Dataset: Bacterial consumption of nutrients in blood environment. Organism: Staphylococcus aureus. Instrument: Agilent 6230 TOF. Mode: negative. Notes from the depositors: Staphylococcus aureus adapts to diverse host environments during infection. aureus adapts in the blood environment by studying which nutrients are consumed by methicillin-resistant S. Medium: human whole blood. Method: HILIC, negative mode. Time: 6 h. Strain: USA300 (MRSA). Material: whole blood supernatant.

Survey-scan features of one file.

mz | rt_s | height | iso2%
301.072 | 39 | 6.1e3 | -
323.165 | 42 | 8.0e3 | -
283.134 | 42 | 6.1e3 | -
401.945 | 43 | 3.3e4 | 27
723.533 | 43 | 3.2e4 | 16
751.563 | 43 | 1.2e4 | -
521.168 | 44 | 3.0e4 | -
344.978 | 44 | 1.6e4 | -
400.944 | 44 | 1.6e4 | -
353.090 | 44 | 1.5e4 | -
240.982 | 44 | 1.3e4 | -
535.179 | 44 | 1.3e4 | -
293.035 | 44 | 1.1e4 | -
532.171 | 44 | 9.9e3 | -
536.170 | 44 | 9.3e3 | -
254.988 | 45 | 3.2e4 | -
246.046 | 45 | 2.7e4 | -
522.158 | 45 | 2.4e4 | -
57.976 | 45 | 2.3e4 | -
79.957 | 45 | 2.2e4 | -
373.939 | 45 | 2.0e4 | -
606.999 | 45 | 1.9e4 | -
247.039 | 45 | 1.7e4 | -
1124.003 | 45 | 1.4e4 | -
286.931 | 45 | 1.4e4 | -
562.213 | 45 | 1.3e4 | -
812.040 | 45 | 1.2e4 | -
454.962 | 45 | 1.1e4 | -
224.940 | 45 | 1.1e4 | -
481.993 | 45 | 1.0e4 | -
316.040 | 45 | 9.5e3 | -
238.996 | 45 | 9.4e3 | -
257.001 | 45 | 9.1e3 | -
816.995 | 45 | 8.8e3 | -
832.972 | 45 | 7.7e3 | -
420.073 | 45 | 6.8e3 | -
802.130 | 45 | 6.5e3 | -
563.196 | 45 | 6.1e3 | -
382.987 | 46 | 3.3e4 | -
231.007 | 46 | 3.1e4 | -
473.000 | 46 | 3.0e4 | 19
201.019 | 46 | 2.8e4 | -
427.213 | 46 | 2.7e4 | -
378.031 | 46 | 2.4e4 | -
310.837 | 46 | 1.9e4 | -
471.241 | 46 | 1.7e4 | -
264.888 | 46 | 1.7e4 | -
479.282 | 46 | 1.5e4 | -
462.089 | 46 | 1.4e4 | -
437.976 | 46 | 1.1e4 | -
286.982 | 46 | 1.1e4 | -
226.016 | 46 | 1.0e4 | -
469.228 | 46 | 9.9e3 | -
631.993 | 46 | 9.8e3 | -
484.079 | 46 | 9.5e3 | -
622.976 | 46 | 9.3e3 | -
453.227 | 46 | 9.0e3 | -
458.987 | 46 | 8.9e3 | -
531.168 | 46 | 7.6e3 | -
557.183 | 46 | 7.2e3 | -
837.037 | 46 | 7.2e3 | -
828.016 | 46 | 6.8e3 | -
493.287 | 46 | 6.4e3 | -
211.017 | 46 | 5.9e3 | -
371.184 | 47 | 2.4e4 | -
246.003 | 47 | 1.8e4 | -
491.278 | 47 | 1.5e4 | -
276.000 | 47 | 1.5e4 | -
345.970 | 47 | 1.5e4 | -
413.198 | 47 | 1.2e4 | -
443.897 | 47 | 1.1e4 | -
675.197 | 47 | 1.1e4 | -
301.766 | 47 | 1.0e4 | -
260.022 | 47 | 1.0e4 | -
303.762 | 47 | 7.5e3 | -
579.168 | 47 | 7.1e3 | -
401.195 | 47 | 7.0e3 | -
481.292 | 47 | 6.9e3 | -
417.214 | 47 | 6.7e3 | -
299.769 | 47 | 6.3e3 | -
498.926 | 48 | 2.7e4 | -
547.180 | 48 | 1.7e4 | -
259.004 | 48 | 1.4e4 | -
445.895 | 48 | 1.4e4 | -
534.177 | 48 | 9.3e3 | -
192.914 | 48 | 9.2e3 | -
401.117 | 48 | 8.8e3 | -
194.910 | 48 | 8.8e3 | -
198.814 | 48 | 8.4e3 | -
514.898 | 48 | 8.1e3 | -
535.301 | 48 | 7.7e3 | -
549.186 | 48 | 7.3e3 | -
246.982 | 49 | 2.4e4 | -
261.007 | 49 | 1.5e4 | -
264.926 | 49 | 1.4e4 | -
700.282 | 49 | 1.1e4 | -
260.938 | 49 | 9.7e3 | -
341.033 | 50 | 2.8e4 | -
266.887 | 50 | 2.4e4 | -
346.973 | 50 | 2.2e4 | -
499.000 | 50 | 2.2e4 | -
141.915 | 50 | 1.8e4 | -
433.061 | 50 | 1.5e4 | -
216.790 | 50 | 1.3e4 | -
499.998 | 50 | 1.2e4 | -
516.170 | 50 | 1.2e4 | -
245.910 | 50 | 1.1e4 | -
308.838 | 50 | 1.0e4 | -
206.990 | 50 | 1.0e4 | -
312.837 | 50 | 9.9e3 | -
489.843 | 50 | 9.6e3 | -
289.701 | 50 | 9.4e3 | -
414.072 | 50 | 7.7e3 | -
410.964 | 50 | 7.4e3 | -
435.026 | 50 | 7.3e3 | -
463.088 | 50 | 6.6e3 | -
269.963 | 50 | 6.4e3 | -
500.913 | 50 | 6.2e3 | -
514.000 | 50 | 6.1e3 | -
412.076 | 50 | 5.9e3 | -
398.995 | 51 | 3.0e4 | -
285.706 | 51 | 2.8e4 | -
245.754 | 51 | 2.2e4 | -
218.788 | 51 | 1.8e4 | -
349.999 | 51 | 1.6e4 | -
283.709 | 51 | 1.2e4 | -
331.653 | 51 | 1.2e4 | -
301.681 | 51 | 1.1e4 | -
329.656 | 51 | 9.7e3 | -
296.685 | 51 | 9.0e3 | -
555.162 | 51 | 8.9e3 | -
483.993 | 51 | 7.6e3 | -
716.278 | 51 | 7.5e3 | -
738.255 | 51 | 6.9e3 | -
345.716 | 51 | 6.6e3 | -
305.678 | 51 | 6.5e3 | -
179.893 | 51 | 6.4e3 | -
287.703 | 52 | 2.5e4 | -
348.955 | 52 | 1.8e4 | -
448.106 | 52 | 1.7e4 | -
214.003 | 52 | 9.5e3 | -
200.812 | 52 | 7.8e3 | -
476.139 | 53 | 1.2e4 | -
722.264 | 53 | 8.0e3 | -
314.723 | 53 | 8.0e3 | -
444.071 | 53 | 7.1e3 | -
304.916 | 53 | 6.2e3 | -
288.914 | 54 | 2.9e4 | -
290.911 | 54 | 2.7e4 | -
292.950 | 54 | 1.9e4 | -
384.065 | 54 | 1.9e4 | -
382.068 | 54 | 1.7e4 | -
800.244 | 54 | 1.1e4 | -
294.947 | 54 | 7.5e3 | -
515.149 | 54 | 6.1e3 | -
541.252 | 55 | 2.4e4 | -
143.911 | 55 | 1.8e4 | -
402.114 | 55 | 1.7e4 | -
94.924 | 55 | 1.3e4 | -
1003.953 | 55 | 1.2e4 | -
252.884 | 55 | 1.1e4 | -
421.077 | 55 | 9.7e3 | -
925.290 | 56 | 9.0e3 | -
781.488 | 57 | 3.1e4 | -
783.504 | 57 | 3.0e4 | -
727.440 | 57 | 2.1e4 | -
207.810 | 58 | 3.0e4 | -
257.939 | 58 | 2.9e4 | -
211.801 | 58 | 2.0e4 | -
554.374 | 58 | 1.7e4 | -
182.932 | 58 | 1.5e4 | -
567.304 | 59 | 3.5e4 | -
669.381 | 59 | 3.5e4 | -
617.462 | 59 | 3.4e4 | -
437.326 | 59 | 3.4e4 | -
551.332 | 59 | 3.4e4 | -
545.409 | 59 | 3.4e4 | -
623.375 | 59 | 3.3e4 | -
391.280 | 59 | 3.3e4 | -
471.310 | 59 | 3.2e4 | -
423.326 | 59 | 3.1e4 | -
641.384 | 59 | 3.1e4 | -
585.419 | 59 | 3.0e4 | -
587.427 | 59 | 3.0e4 | -
429.265 | 59 | 2.9e4 | -
563.421 | 59 | 2.9e4 | -
691.408 | 59 | 2.8e4 | -
627.425 | 59 | 2.8e4 | -
689.395 | 59 | 2.8e4 | -
551.457 | 59 | 2.8e4 | -
697.393 | 59 | 2.8e4 | -
523.424 | 59 | 2.7e4 | -
513.259 | 59 | 2.7e4 | -
469.327 | 59 | 2.6e4 | -
625.371 | 59 | 2.6e4 | -
425.345 | 59 | 2.6e4 | -
643.366 | 59 | 2.5e4 | -
561.405 | 59 | 2.5e4 | -
583.406 | 59 | 2.4e4 | -
571.429 | 59 | 2.4e4 | -
